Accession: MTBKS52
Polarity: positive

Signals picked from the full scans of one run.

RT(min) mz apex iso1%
6.77 158.002 2.9e1 -
6.77 182.979 1.5e1 -
6.79 100.505 1.8e1 -
6.79 145.927 1.1e1 -
6.79 117.963 7.1e0 -
6.80 171.993 1.5e1 -
6.80 143.038 7.1e0 -
6.81 171.996 1.8e1 -
6.82 169.982 2.3e1 -
6.82 149.956 1.0e1 -
6.82 117.933 8.1e0 -
6.83 186.962 5.2e1 -
6.83 111.526 1.0e1 -
6.85 130.010 1.6e1 -
6.87 112.956 1.6e1 -
6.89 154.991 2.0e1 -
6.89 156.967 1.4e1 -
6.90 160.965 9.1e0 -
6.90 139.024 7.1e0 -
6.90 142.960 6.1e0 -
6.93 117.936 8.1e0 -
6.93 113.016 7.1e0 -
6.93 112.957 2.4e1 -
6.94 114.972 1.2e1 -
6.96 145.933 1.6e1 -
6.96 159.967 1.3e1 -
6.96 127.966 8.3e0 -
6.97 117.964 9.0e0 -
6.98 141.960 4.6e1 -
6.98 115.967 2.5e1 -
7.00 101.067 6.1e0 -
7.02 130.007 2.0e1 -
7.02 171.991 1.9e1 -
7.03 557.164 2.7e1 -
7.03 117.937 1.1e1 -
7.04 112.017 4.3e1 -
7.04 112.964 1.5e1 -
7.04 111.519 1.2e1 -
7.04 143.040 1.1e1 -
7.04 137.988 7.1e0 -
7.06 113.014 8.1e0 -
7.09 130.011 2.0e1 -
7.11 115.966 1.6e1 -
7.11 129.957 6.1e0 -
7.12 158.002 2.2e1 -
7.13 186.961 5.3e1 -
7.13 110.018 2.4e1 -
7.14 111.987 1.9e1 -
7.14 143.045 1.1e1 -
7.15 171.997 1.7e1 -
7.16 621.438 5.2e1 -
7.16 603.420 5.1e1 -
7.16 311.225 4.7e1 -
7.16 301.074 2.8e1 -
7.16 167.142 2.6e1 -
7.16 764.283 2.0e1 -
7.16 283.108 1.5e1 -
7.16 469.319 1.3e1 -
7.16 109.103 9.8e0 -
7.16 125.095 9.1e0 -
7.17 682.421 4.8e1 -
7.17 135.119 4.1e1 -
7.17 239.181 3.1e1 -
7.17 1094.502 2.7e1 -
7.17 107.087 2.1e1 -
7.18 267.067 3.7e1 -
7.20 186.957 4.7e1 -
7.21 241.885 1.3e1 -
7.22 497.143 4.5e1 -
7.22 598.317 3.5e1 -
7.22 169.978 2.6e1 -
7.22 258.893 8.1e0 -
7.25 111.984 3.0e1 -
7.25 117.940 7.9e0 -
7.26 115.968 3.0e1 -
7.26 171.995 1.9e1 -
7.26 143.962 1.4e1 -
7.26 114.971 1.2e1 -
7.26 112.957 1.3e1 -
7.26 661.281 8.1e0 -
7.27 145.931 1.8e1 -
7.27 113.018 1.1e1 -
7.28 111.522 1.6e1 -
7.29 141.961 4.7e1 -
7.31 100.509 1.8e1 -
7.31 126.962 9.1e0 -
7.32 139.992 1.9e1 -
7.33 110.018 2.5e1 -
7.33 171.997 2.1e1 -
7.33 130.010 1.5e1 -
7.34 199.994 9.1e0 -
7.36 138.979 9.1e0 -
7.36 187.966 8.1e0 -
7.36 419.222 7.1e0 -
7.37 159.968 1.9e1 -
7.37 158.002 2.0e1 -
7.37 143.961 1.6e1 -
7.41 149.953 7.1e0 -
7.41 124.953 6.1e0 -
7.42 401.169 1.0e1 -
